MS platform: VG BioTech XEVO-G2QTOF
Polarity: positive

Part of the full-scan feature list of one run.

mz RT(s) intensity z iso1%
488.298 460 5.1e2 - -
435.252 460 7.1e2 - -
488.296 460 4.8e2 - -
90.505 461 4.8e2 - -
511.201 462 4.3e2 - -
172.169 462 1.2e3 - -
511.195 463 6.1e2 - -
90.507 463 4.0e2 - -
139.988 463 5.2e2 - -
158.959 463 4.1e2 - -
511.198 465 5.5e2 - -
158.962 466 5.8e2 1 16
469.262 466 4.9e2 - -
433.237 467 5.2e2 1 37
184.985 469 6.5e2 - -
158.961 471 5.9e2 - -
318.301 472 4.4e2 - -
158.003 472 4.7e2 - -
139.988 472 6.2e2 - -
184.986 474 6.0e2 - -
111.521 474 5.3e2 - -
90.505 475 4.7e2 - -
488.297 475 4.5e2 - -
139.987 475 4.5e2 - -
454.278 476 4.5e2 - -
435.262 476 4.5e2 - -
958.571 477 4.7e2 1 53
286.189 477 8.5e2 - -
275.610 477 6.9e2 - -
489.307 477 6.4e2 - -
516.344 477 6.6e2 - -
123.080 477 9.1e2 - -
286.186 477 9.3e2 - -
958.590 477 5.9e2 1 53
981.510 477 5.2e2 1 31
980.524 477 4.9e2 - -
276.610 477 4.0e2 - -
499.239 477 4.0e2 - -
509.240 477 1.1e3 1 44
986.602 477 6.3e2 - -
296.626 477 4.1e2 - -
517.341 477 4.0e2 - -
435.266 477 3.9e2 - -
963.523 477 3.8e2 - -
959.565 477 5.2e2 - -
502.319 478 3.9e2 - -
963.508 478 3.8e2 - -
268.177 478 6.6e2 - -
510.229 478 5.3e2 - -
297.122 478 5.1e2 - -
958.551 478 4.6e2 - -
417.241 478 5.9e2 - -
297.120 478 5.7e2 - -
125.096 478 9.0e2 - -
286.190 478 9.0e2 - -
958.570 478 4.5e2 - -
489.304 479 5.4e2 - -
516.323 479 6.5e2 - -
139.989 479 5.7e2 - -
435.250 479 5.9e2 - -
942.527 479 8.5e2 - -
979.510 479 7.9e2 - -
454.267 479 9.4e2 1 32
275.606 480 4.5e2 - -
516.332 480 1.0e3 1 34
268.176 480 3.8e2 - -
509.221 480 5.5e2 - -
296.120 481 3.9e2 - -
453.254 481 5.3e2 - -
139.987 481 4.4e2 - -
184.985 482 6.0e2 - -
285.182 482 6.8e2 - -
111.522 482 5.1e2 - -
158.003 483 4.2e2 - -
267.176 483 4.2e2 - -
139.988 484 4.6e2 - -
139.988 485 5.4e2 - -
113.017 486 4.4e2 - -
183.080 486 1.1e3 - -
449.232 487 5.3e2 - -
449.241 487 4.3e2 - -
449.232 488 5.9e2 - -
129.127 488 6.4e2 - -
281.247 489 4.1e2 - -
158.001 489 3.8e2 - -
158.961 489 4.8e2 - -
111.521 489 5.1e2 - -
514.315 491 4.7e2 - -
158.962 491 4.3e2 - -
453.261 491 8.3e2 1 32
139.989 491 5.5e2 - -
283.171 491 5.6e2 1 20
184.982 491 3.9e2 - -
283.167 491 4.8e2 - -
158.960 492 5.0e2 - -
325.238 492 6.2e2 1 27
486.290 492 3.8e2 - -
90.506 493 4.1e2 - -
186.983 494 4.2e2 - -
158.961 496 5.2e2 - -
199.169 498 3.9e2 - -
111.117 498 5.0e2 - -
111.520 499 5.0e2 - -
90.506 500 5.6e2 - -
184.981 500 4.3e2 - -
158.960 502 4.3e2 - -
158.963 502 3.9e2 - -
353.267 503 4.4e2 - -
279.231 505 4.0e2 - -
184.985 506 7.1e2 - -
158.963 508 4.0e2 - -
417.239 508 4.5e2 - -
281.247 508 3.9e2 - -
417.242 509 6.2e2 - -
435.254 509 4.6e2 - -
90.506 509 5.2e2 - -
518.329 510 3.8e2 - -
181.122 510 6.2e2 - -
498.321 511 4.1e2 - -
213.147 511 7.2e2 - -
518.319 511 8.6e2 - -
518.326 514 4.5e2 - -
279.231 514 4.8e2 - -
139.987 515 5.9e2 - -
279.236 516 3.9e2 - -
184.980 517 3.8e2 - -
158.960 518 4.6e2 - -
279.233 518 4.0e2 - -
90.508 519 4.1e2 - -
139.988 521 6.1e2 - -
184.985 523 8.4e2 1 5
437.271 523 3.9e2 - -
90.506 525 5.6e2 - -
111.521 526 5.7e2 - -
113.017 526 4.0e2 - -
90.506 527 5.2e2 - -
184.986 527 6.6e2 - -
279.233 527 4.0e2 - -
113.017 532 4.2e2 - -
90.504 532 5.7e2 - -
90.508 535 5.3e2 - -
90.506 536 5.2e2 - -
279.234 537 3.8e2 - -
112.519 539 3.7e2 - -
279.233 540 4.0e2 - -
90.504 540 5.4e2 - -
279.231 540 3.9e2 - -
90.506 544 5.9e2 - -
478.285 544 5.8e2 1 22
184.985 544 8.6e2 - -
139.985 544 5.1e2 - -
111.523 544 3.8e2 - -
478.295 545 8.1e2 - -
284.330 545 6.2e2 1 15
284.327 545 5.0e2 - -
284.331 547 5.7e2 - -
521.341 547 5.0e2 - -
478.285 547 5.4e2 - -
186.980 549 4.1e2 - -
284.334 549 3.9e2 - -
353.265 550 8.2e2 - -
354.273 551 4.1e2 - -
113.016 552 3.9e2 - -
139.988 555 7.5e2 - -
111.521 556 7.3e2 - -
184.986 556 9.0e2 1 10
478.300 557 4.3e2 - -
141.983 557 4.1e2 - -
186.981 558 3.7e2 - -
520.341 558 5.6e2 - -
112.519 559 3.8e2 - -
520.342 560 5.0e2 - -
186.980 563 4.4e2 - -
112.519 563 3.9e2 - -
186.979 564 3.9e2 - -
186.979 566 4.4e2 - -
113.017 567 5.0e2 - -
90.507 567 5.7e2 - -
184.986 568 9.8e2 - -
90.505 568 6.3e2 - -
112.517 569 4.1e2 - -
91.503 570 3.8e2 - -
255.234 571 4.4e2 - -
111.523 571 4.4e2 - -
112.518 571 3.8e2 - -
158.962 572 4.1e2 - -
184.984 572 8.6e2 - -
113.017 575 5.0e2 - -
90.507 575 7.0e2 - -
186.981 576 4.6e2 - -
141.982 577 3.8e2 - -
354.409 577 8.7e2 1 36
112.519 578 4.2e2 - -
354.410 580 7.2e2 - -
186.981 580 3.8e2 - -
112.518 580 4.6e2 - -
90.505 582 6.4e2 - -
111.521 582 6.4e2 - -
113.018 585 3.9e2 - -
186.982 585 4.4e2 - -
184.989 586 5.7e2 - -
184.985 586 1.1e3 - -
454.291 588 4.0e2 - -
90.509 588 3.9e2 - -
454.296 589 5.0e2 - -
255.232 589 4.2e2 - -
112.518 589 4.3e2 - -
496.338 590 1.2e3 - -
496.350 590 5.6e2 - -
90.503 594 5.0e2 - -
255.230 594 3.8e2 - -
186.981 596 4.5e2 - -
112.520 596 4.7e2 - -
90.506 597 5.9e2 - -
113.016 599 4.8e2 - -
113.017 601 4.6e2 - -
186.981 602 5.4e2 - -
283.260 603 3.8e2 - -
279.160 603 4.4e2 - -
184.985 604 1.1e3 - -
140.996 605 3.8e2 - -
90.506 605 7.3e2 - -
186.982 606 5.1e2 - -
283.261 608 4.5e2 - -
111.521 609 7.1e2 - -
283.266 609 4.3e2 - -
186.984 609 4.5e2 - -
283.260 609 5.1e2 - -
186.981 610 4.6e2 - -
111.518 612 5.8e2 - -
283.261 612 5.6e2 - -
186.979 613 4.0e2 - -
112.518 614 5.0e2 - -
90.506 615 6.8e2 - -
141.984 616 4.2e2 - -
186.981 617 4.3e2 - -
223.988 617 4.6e2 - -
186.981 620 3.9e2 - -
283.263 620 8.3e2 - -
223.988 622 4.1e2 - -
223.991 622 4.4e2 - -
186.980 625 5.0e2 - -
90.506 626 7.8e2 - -
131.534 626 4.1e2 - -
283.265 627 6.9e2 - -
223.990 627 5.1e2 - -
223.986 627 4.3e2 - -
173.132 627 4.5e2 - -
255.215 628 5.2e2 - -
255.211 628 4.6e2 - -
113.017 628 4.9e2 - -
301.214 629 4.5e2 - -
111.521 629 7.6e2 - -
90.504 629 4.9e2 - -
283.263 630 9.2e2 - -
223.989 631 4.1e2 - -
223.989 633 5.1e2 - -
283.264 634 7.8e2 - -
223.987 635 5.1e2 - -
112.518 635 3.9e2 - -
90.503 636 5.0e2 - -
90.506 636 6.9e2 - -
182.958 637 3.8e2 - -
131.534 638 5.3e2 - -
283.269 638 4.2e2 - -
223.989 638 5.1e2 - -
113.016 640 4.4e2 - -
90.508 641 4.5e2 - -
186.981 641 4.6e2 - -
223.991 641 4.2e2 - -
90.506 643 7.9e2 - -
223.991 643 4.2e2 - -
111.521 644 7.6e2 - -
131.533 644 4.9e2 - -
284.911 644 4.2e2 - -
91.504 644 4.4e2 - -
112.519 645 5.4e2 - -
141.983 645 3.9e2 - -
224.163 645 4.0e2 - -
139.988 645 8.8e2 - -
224.166 646 3.8e2 - -
184.988 646 5.7e2 - -
188.960 648 3.8e2 - -
608.256 649 6.7e2 1 40
606.249 649 8.6e2 - -
606.256 650 5.9e2 - -
606.244 650 7.4e2 - -
255.230 651 6.2e2 - -
265.253 651 4.1e2 - -
227.200 652 3.7e2 - -
570.598 652 1.0e3 1 45
615.408 652 4.9e2 1 62
245.225 652 4.6e2 - -
249.256 652 4.8e2 - -
171.148 652 4.4e2 - -
570.584 652 4.3e2 - -
633.417 652 6.3e2 - -
317.209 652 5.7e2 - -
109.101 652 3.8e2 - -
153.130 653 5.6e2 - -
383.258 653 6.8e2 - -
317.212 653 5.7e2 - -
249.258 653 7.2e2 - -
223.987 653 4.2e2 - -
599.636 653 9.3e2 - -
465.382 653 4.8e2 - -
435.292 653 4.7e2 - -
163.111 653 4.4e2 - -
445.122 653 4.3e2 - -
224.164 653 8.4e2 - -
633.412 653 6.4e2 1 59
171.150 653 3.8e2 - -
255.232 653 6.5e2 - -
616.405 653 5.9e2 - -
526.427 654 6.4e2 1 25
265.252 654 4.4e2 - -
153.127 654 5.1e2 - -
459.307 654 6.1e2 - -
503.330 654 3.8e2 - -
422.382 654 4.7e2 - -
570.451 654 3.9e2 - -
482.403 654 6.4e2 1 34
377.326 656 1.2e3 - -
297.244 656 8.0e2 1 19
623.290 656 6.5e2 1 37
658.507 656 5.3e2 - -
438.373 656 5.0e2 - -
614.483 656 4.6e2 - -
279.232 656 9.7e2 - -
352.321 656 8.0e2 - -
459.300 656 6.9e2 - -
421.352 656 6.7e2 1 38
635.414 656 6.1e2 - -
438.380 656 4.2e2 - -
599.627 656 3.9e2 - -
415.280 656 5.7e2 - -
284.267 656 1.0e3 1 25
316.205 656 5.9e2 - -
373.257 656 4.0e2 - -
631.406 656 4.1e2 - -
163.112 656 8.2e2 - -
347.237 656 4.6e2 - -
333.305 656 4.3e2 - -
365.243 656 6.4e2 - -
672.428 656 4.6e2 - -
221.154 656 4.5e2 - -
582.403 656 7.0e2 - -
619.434 656 5.9e2 - -
503.338 656 5.6e2 - -
649.409 656 5.4e2 - -
591.398 656 4.6e2 - -
645.417 657 7.2e2 - -
723.465 657 5.1e2 - -
583.417 657 8.5e2 - -
631.398 657 5.4e2 - -
289.183 657 4.1e2 - -
662.417 657 9.0e2 - -
171.148 657 7.1e2 - -
597.400 657 6.9e2 - -
614.491 657 5.0e2 - -
583.430 657 4.6e2 - -
316.200 657 7.6e2 - -
663.419 657 6.2e2 - -
417.279 657 6.0e2 - -
153.131 657 4.3e2 - -
583.400 657 4.2e2 - -
619.413 657 4.2e2 - -
598.413 657 4.1e2 - -
249.148 657 4.0e2 - -
347.236 657 4.0e2 - -
233.153 657 8.0e2 - -
635.402 657 6.7e2 - -
587.409 657 6.4e2 1 34
509.402 657 3.8e2 - -
299.200 657 8.7e2 - -
482.408 657 7.6e2 - -
597.387 657 5.9e2 - -
655.378 657 4.9e2 - -
459.308 657 8.7e2 - -
526.432 657 6.8e2 - -
399.254 657 6.0e2 - -
354.408 657 5.0e2 - -
661.411 657 4.3e2 - -
112.019 657 3.8e2 - -
250.157 658 3.8e2 - -
315.194 658 7.2e2 - -
526.443 658 6.5e2 - -
255.230 658 6.1e2 - -
289.175 658 4.6e2 - -
365.253 658 3.9e2 - -
635.427 658 4.4e2 - -
338.342 658 4.3e2 - -
547.367 658 5.3e2 - -
597.401 658 4.2e2 - -
378.331 658 4.2e2 - -
591.391 658 4.0e2 - -
631.390 658 4.0e2 - -
438.380 658 6.3e2 - -
315.199 658 5.4e2 - -
621.277 658 4.4e2 - -
